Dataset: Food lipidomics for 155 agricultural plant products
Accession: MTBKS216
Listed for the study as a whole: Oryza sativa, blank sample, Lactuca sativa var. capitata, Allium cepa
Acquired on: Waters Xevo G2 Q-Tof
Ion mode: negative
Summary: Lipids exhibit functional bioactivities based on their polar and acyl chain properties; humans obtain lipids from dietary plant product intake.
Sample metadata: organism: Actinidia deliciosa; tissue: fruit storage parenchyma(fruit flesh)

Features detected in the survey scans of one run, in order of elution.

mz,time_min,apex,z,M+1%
187.949,9.38,2.4e2,-,-
123.054,9.38,1.7e2,-,-
324.718,9.38,2.3e2,-,-
322.712,9.39,3.6e2,-,-
669.456,9.40,2.4e2,-,-
111.010,9.41,3.1e2,-,-
697.473,9.41,2.6e2,-,-
219.852,9.41,2.1e2,-,-
121.027,9.41,1.2e2,-,-
101.932,9.41,1.4e2,-,-
116.926,9.42,1.2e2,-,-
197.807,9.42,3.2e2,-,-
695.461,9.43,3.7e2,-,-
177.912,9.43,1.0e2,-,-
133.011,9.43,3.6e2,-,-
322.718,9.43,2.6e2,-,-
139.009,9.43,2.1e2,-,-
319.228,9.44,2.4e2,-,-
221.844,9.44,1.7e2,-,-
159.974,9.44,1.7e2,-,-
691.432,9.44,1.4e2,-,-
182.836,9.44,2.1e2,-,-
185.908,9.44,1.9e2,-,-
243.951,9.44,1.6e2,-,-
111.014,9.44,1.5e2,-,-
115.006,9.45,1.2e2,-,-
197.812,9.45,4.0e2,-,-
146.967,9.45,3.7e2,-,-
142.881,9.45,3.0e2,-,-
697.478,9.45,2.6e2,-,-
122.039,9.45,1.9e2,-,-
135.026,9.45,1.0e2,-,-
101.936,9.45,2.5e2,-,-
199.806,9.45,1.5e2,-,-
121.042,9.46,1.4e2,-,-
219.845,9.46,2.5e2,-,-
111.006,9.47,2.6e2,-,-
177.908,9.47,2.1e2,-,-
109.034,9.48,2.6e2,-,-
123.055,9.48,2.2e2,-,-
107.026,9.48,2.7e2,-,-
134.035,9.48,2.1e2,-,-
318.722,9.48,2.8e2,-,-
133.014,9.49,1.4e2,-,-
671.470,9.49,2.3e2,-,-
669.448,9.49,1.9e2,-,-
197.810,9.49,1.7e2,-,-
119.023,9.50,1.0e2,-,-
320.720,9.50,2.9e2,-,-
672.473,9.50,1.6e2,-,-
101.933,9.51,1.9e2,-,-
182.832,9.51,1.2e2,-,-
673.490,9.51,1.1e2,-,-
115.003,9.52,2.2e2,-,-
134.039,9.52,1.5e2,-,-
322.715,9.52,3.5e2,-,-
111.008,9.53,5.0e2,-,-
181.933,9.54,1.5e2,-,-
320.714,9.54,2.2e2,-,-
693.437,9.55,2.8e2,-,-
148.051,9.55,1.7e2,-,-
231.932,9.55,1.6e2,-,-
187.939,9.56,1.6e2,-,-
146.966,9.56,3.1e2,-,-
695.462,9.56,2.7e2,-,-
197.814,9.57,2.5e2,-,-
324.710,9.57,2.0e2,-,-
319.225,9.57,1.8e2,-,-
671.469,9.57,3.7e2,-,-
136.051,9.58,2.7e2,-,-
133.015,9.58,2.9e2,-,-
121.044,9.58,1.3e2,-,-
144.885,9.59,1.5e2,-,-
697.485,9.59,2.0e2,-,-
221.843,9.60,2.6e2,-,-
134.895,9.60,9.7e1,-,-
101.932,9.60,2.7e2,-,-
111.005,9.61,3.7e2,-,-
106.042,9.61,1.4e2,-,-
693.446,9.62,2.6e2,-,-
134.036,9.62,2.5e2,-,-
133.017,9.62,1.9e2,-,-
134.891,9.62,1.2e2,-,-
219.849,9.62,3.1e2,-,-
322.718,9.63,3.9e2,-,-
138.018,9.63,2.3e2,-,-
133.011,9.63,2.3e2,-,-
137.032,9.63,2.0e2,-,-
162.895,9.63,1.8e2,-,-
300.203,9.64,1.6e2,-,-
121.043,9.64,1.5e2,-,-
318.724,9.65,1.3e2,-,-
107.026,9.65,1.2e2,-,-
197.808,9.65,3.3e2,-,-
697.475,9.65,1.5e2,-,-
111.011,9.66,3.6e2,-,-
195.812,9.67,3.4e2,-,-
142.880,9.67,2.6e2,-,-
261.897,9.67,1.6e2,-,-
124.053,9.67,1.3e2,-,-
133.012,9.68,2.2e2,-,-
146.966,9.69,2.8e2,-,-
115.003,9.69,2.4e2,-,-
182.840,9.69,1.1e2,-,-
697.486,9.70,3.6e2,-,-
123.054,9.70,1.9e2,-,-
133.015,9.70,1.9e2,-,-
120.056,9.70,1.3e2,-,-
136.052,9.70,3.3e2,-,-
734.452,9.70,1.2e2,-,-
121.040,9.71,1.4e2,-,-
322.712,9.72,4.5e2,-,-
693.454,9.72,2.3e2,-,-
119.026,9.72,1.3e2,-,-
101.934,9.72,1.6e2,-,-
133.014,9.73,1.9e2,-,-
320.718,9.73,4.3e2,-,-
106.039,9.73,2.1e2,-,-
142.886,9.73,1.6e2,-,-
671.462,9.74,4.7e2,-,-
159.976,9.74,3.2e2,-,-
219.846,9.74,2.2e2,-,-
137.035,9.74,1.4e2,-,-
134.036,9.75,1.3e2,-,-
197.810,9.75,1.8e2,-,-
121.035,9.75,1.6e2,-,-
199.806,9.75,1.7e2,-,-
672.470,9.76,2.7e2,-,-
694.460,9.76,1.6e2,-,-
144.926,9.76,1.3e2,-,-
671.480,9.77,3.0e2,-,-
101.930,9.77,1.8e2,-,-
195.816,9.77,1.5e2,-,-
182.837,9.77,1.3e2,-,-
148.049,9.77,2.0e2,-,-
130.041,9.77,1.6e2,-,-
107.026,9.77,1.3e2,-,-
300.207,9.77,1.0e2,-,-
144.883,9.78,4.1e2,-,-
121.039,9.78,3.7e2,-,-
123.055,9.78,3.0e2,-,-
133.017,9.79,2.0e2,-,-
119.946,9.79,9.4e1,-,-
106.041,9.79,2.3e2,-,-
111.008,9.80,3.8e2,-,-
137.008,9.80,1.3e2,-,-
148.057,9.80,9.8e1,-,-
133.038,9.80,2.2e2,-,-
142.882,9.80,2.1e2,-,-
257.824,9.80,1.4e2,-,-
219.844,9.81,4.8e2,-,-
318.711,9.81,1.3e2,-,-
695.463,9.82,2.5e2,-,-
695.471,9.82,3.7e2,-,-
697.485,9.82,2.1e2,-,-
119.026,9.82,1.9e2,-,-
138.019,9.82,1.7e2,-,-
320.720,9.83,3.4e2,-,-
101.934,9.83,1.8e2,-,-
139.005,9.83,1.5e2,-,-
696.462,9.83,2.2e2,-,-
123.051,9.84,2.0e2,-,-
195.807,9.85,3.3e2,-,-
124.051,9.85,1.5e2,-,-
121.041,9.85,2.3e2,-,-
111.008,9.86,3.6e2,-,-
693.450,9.86,1.7e2,-,-
197.810,9.86,2.6e2,-,-
293.173,9.86,2.1e2,-,-
157.934,9.86,1.4e2,-,-
696.471,9.86,1.2e2,-,-
297.982,9.87,2.2e2,-,-
318.717,9.87,2.1e2,-,-
127.053,9.88,1.7e2,-,-
212.998,9.88,1.0e2,-,-
324.713,9.88,2.8e2,-,-
201.807,9.88,1.6e2,-,-
199.803,9.89,1.7e2,-,-
199.806,9.90,1.8e2,-,-
695.459,9.90,1.2e2,-,-
146.965,9.91,3.8e2,-,-
133.015,9.91,1.3e2,-,-
671.471,9.91,4.8e2,-,-
195.810,9.91,4.3e2,-,-
485.279,9.92,1.1e2,-,-
123.055,9.92,1.4e2,-,-
322.718,9.94,4.3e2,-,-
219.850,9.94,2.3e2,-,-
221.838,9.94,2.1e2,-,-
157.930,9.94,1.4e2,-,-
197.804,9.94,3.0e2,-,-
185.872,9.94,1.1e2,-,-
115.003,9.95,1.0e2,-,-
142.884,9.95,2.8e2,-,-
319.225,9.95,1.1e2,-,-
697.488,9.96,2.1e2,-,-
134.033,9.96,1.4e2,-,-
219.844,9.96,3.9e2,-,-
221.848,9.96,1.7e2,-,-
101.935,9.97,2.1e2,-,-
299.201,9.97,4.3e2,-,-
199.807,9.97,1.8e2,-,-
112.999,9.97,1.2e2,-,-
320.721,9.98,4.7e2,-,-
221.838,9.98,3.5e2,-,-
106.041,9.98,2.2e2,-,-
671.474,9.98,2.2e2,-,-
324.711,9.99,1.4e2,-,-
300.203,9.99,1.3e2,-,-
133.014,9.99,2.3e2,-,-
485.284,9.99,1.8e2,-,-
187.943,9.99,1.4e2,-,-
263.890,9.99,1.2e2,-,-
119.024,9.99,1.0e2,-,-
320.713,10.00,3.8e2,-,-
322.712,10.01,3.6e2,-,-
158.888,10.02,1.1e2,-,-
182.858,10.02,9.6e1,-,-
123.056,10.02,1.3e2,-,-
197.810,10.03,3.6e2,-,-
221.843,10.03,2.6e2,-,-
159.978,10.03,2.0e2,-,-
200.863,10.03,3.6e2,-,-
107.025,10.04,2.5e2,-,-
136.050,10.04,1.8e2,-,-
672.473,10.04,1.7e2,-,-
255.822,10.04,1.3e2,-,-
128.037,10.04,1.3e2,-,-
324.718,10.04,2.8e2,-,-
107.018,10.04,1.6e2,-,-
699.499,10.04,1.4e2,-,-
696.482,10.04,1.0e2,-,-
322.716,10.05,2.9e2,-,-
261.892,10.05,1.4e2,-,-
137.036,10.05,1.2e2,-,-
671.466,10.06,3.0e2,-,-
221.846,10.06,2.1e2,-,-
160.896,10.06,9.4e1,-,-
219.847,10.06,4.0e2,-,-
669.452,10.06,3.8e2,-,-
144.884,10.06,3.4e2,-,-
197.802,10.06,3.1e2,-,-
318.721,10.06,1.6e2,-,-
319.225,10.06,1.1e2,-,-
695.470,10.07,2.8e2,-,-
319.233,10.07,2.4e2,-,-
138.021,10.07,1.2e2,-,-
101.934,10.07,2.4e2,-,-
125.037,10.08,2.7e2,-,-
672.464,10.08,1.4e2,-,-
106.039,10.08,1.2e2,-,-
133.013,10.08,3.3e2,-,-
257.819,10.08,1.5e2,-,-
243.952,10.08,1.3e2,-,-
299.201,10.09,4.8e2,-,-
324.717,10.09,2.7e2,-,-
146.964,10.09,4.3e2,-,-
197.807,10.09,2.4e2,-,-
673.488,10.09,1.2e2,-,-
162.894,10.09,1.1e2,-,-
159.971,10.10,1.9e2,-,-
122.032,10.11,1.6e2,-,-
201.958,10.11,1.4e2,-,-
144.879,10.11,3.7e2,-,-
324.708,10.12,2.9e2,-,-
144.923,10.12,1.3e2,-,-
697.493,10.13,2.6e2,-,-
136.048,10.14,2.2e2,-,-
130.990,10.14,9.6e1,-,-
111.006,10.14,2.6e2,-,-
221.846,10.14,1.7e2,-,-
219.841,10.14,2.6e2,-,-
672.464,10.14,2.3e2,-,-
133.013,10.15,3.1e2,-,-
671.466,10.15,2.6e2,-,-
780.463,10.15,9.7e1,-,-
322.716,10.16,4.1e2,-,-
130.040,10.16,2.6e2,-,-
319.227,10.16,2.4e2,-,-
124.054,10.16,1.3e2,-,-
318.720,10.17,1.7e2,-,-
139.011,10.17,2.4e2,-,-
182.838,10.17,1.9e2,-,-
137.028,10.18,1.3e2,-,-
144.880,10.19,3.0e2,-,-
157.932,10.19,1.1e2,-,-
197.806,10.19,2.5e2,-,-
693.449,10.20,1.7e2,-,-
187.945,10.20,1.5e2,-,-
130.044,10.20,1.7e2,-,-
219.845,10.21,2.5e2,-,-
226.903,10.21,1.0e2,-,-
123.053,10.23,4.3e2,-,-
221.841,10.23,1.4e2,-,-
160.845,10.23,9.4e1,-,-
324.711,10.24,3.8e2,-,-
195.812,10.24,2.0e2,-,-
697.486,10.25,1.3e2,-,-
134.034,10.25,2.1e2,-,-
133.014,10.26,4.9e2,-,-
187.941,10.26,1.7e2,-,-
139.048,10.26,1.4e2,-,-
696.481,10.27,2.3e2,-,-
219.845,10.27,3.1e2,-,-
320.717,10.28,5.1e2,-,-
671.474,10.28,3.8e2,-,-
693.459,10.28,1.5e2,-,-
101.932,10.28,2.6e2,-,-
122.034,10.28,1.6e2,-,-
115.001,10.28,1.3e2,-,-
146.965,10.28,4.3e2,-,-
221.840,10.28,2.2e2,-,-
111.009,10.29,2.7e2,-,-
318.718,10.29,1.6e2,-,-
322.713,10.29,4.2e2,-,-
669.460,10.30,1.4e2,-,-
156.895,10.30,1.2e2,-,-
758.469,10.30,1.2e2,-,-
324.707,10.30,2.4e2,-,-
695.467,10.31,5.0e2,-,-
197.807,10.31,2.6e2,-,-
320.712,10.32,3.9e2,-,-
694.445,10.33,1.0e2,-,-
144.883,10.33,2.5e2,-,-
134.894,10.33,1.9e2,-,-
669.438,10.34,2.6e2,-,-
197.812,10.34,2.2e2,-,-
150.066,10.34,1.2e2,-,-
124.050,10.35,3.7e2,-,-
300.201,10.35,2.7e2,-,-
344.186,10.35,2.1e2,-,-
123.056,10.35,2.0e2,-,-
159.894,10.35,1.6e2,-,-
757.447,10.35,1.5e2,-,-
157.933,10.35,1.3e2,-,-
245.894,10.36,1.2e2,-,-
320.711,10.36,3.3e2,-,-
159.977,10.36,2.6e2,-,-
180.862,10.36,1.5e2,-,-
156.896,10.37,1.3e2,-,-
133.014,10.37,4.5e2,-,-
107.024,10.37,1.0e2,-,-
142.881,10.38,4.6e2,-,-
695.463,10.38,3.2e2,-,-
127.050,10.38,2.4e2,-,-
201.955,10.38,2.1e2,-,-
115.921,10.38,1.6e2,-,-
146.882,10.38,9.4e1,-,-
696.474,10.40,1.8e2,-,-
179.858,10.40,1.2e2,-,-
697.476,10.40,1.9e2,-,-
157.928,10.40,1.1e2,-,-
324.714,10.41,1.9e2,-,-
300.211,10.41,1.2e2,-,-
322.715,10.41,4.2e2,-,-
671.455,10.41,3.0e2,-,-
106.041,10.41,1.4e2,-,-
144.881,10.42,5.0e2,-,-
219.842,10.42,2.8e2,-,-
190.888,10.42,1.5e2,-,-
139.002,10.43,3.8e2,-,-
137.031,10.43,1.6e2,-,-
695.468,10.43,3.4e2,-,-
195.812,10.43,1.3e2,-,-
109.040,10.43,4.7e2,-,-
320.723,10.44,4.3e2,-,-
159.975,10.44,1.2e2,-,-
123.055,10.44,1.4e2,-,-
146.965,10.45,4.8e2,-,-
191.861,10.45,9.9e1,-,-
671.485,10.45,4.2e2,-,-
221.840,10.45,2.2e2,-,-
158.895,10.45,1.8e2,-,-
672.471,10.45,1.2e2,-,-
101.935,10.46,2.2e2,-,-
320.714,10.46,4.2e2,-,-
197.805,10.46,1.2e2,-,-
219.843,10.47,3.5e2,-,-
133.017,10.47,1.4e2,-,-
219.847,10.48,2.3e2,-,-
221.837,10.48,2.0e2,-,-
195.810,10.49,2.2e2,-,-
158.938,10.49,2.3e2,-,-
182.837,10.49,1.8e2,-,-
138.018,10.50,1.5e2,-,-
146.877,10.50,1.3e2,-,-
201.955,10.50,3.1e2,-,-
123.056,10.50,1.7e2,-,-
134.895,10.50,2.4e2,-,-
162.891,10.50,2.1e2,-,-
199.804,10.50,1.0e2,-,-
144.058,10.51,3.3e2,-,-
148.057,10.51,1.5e2,-,-
101.939,10.51,1.4e2,-,-
115.005,10.51,2.1e2,-,-
324.717,10.51,1.8e2,-,-
695.473,10.52,2.9e2,-,-
324.709,10.52,2.9e2,-,-
115.918,10.53,1.6e2,-,-
159.978,10.53,2.9e2,-,-
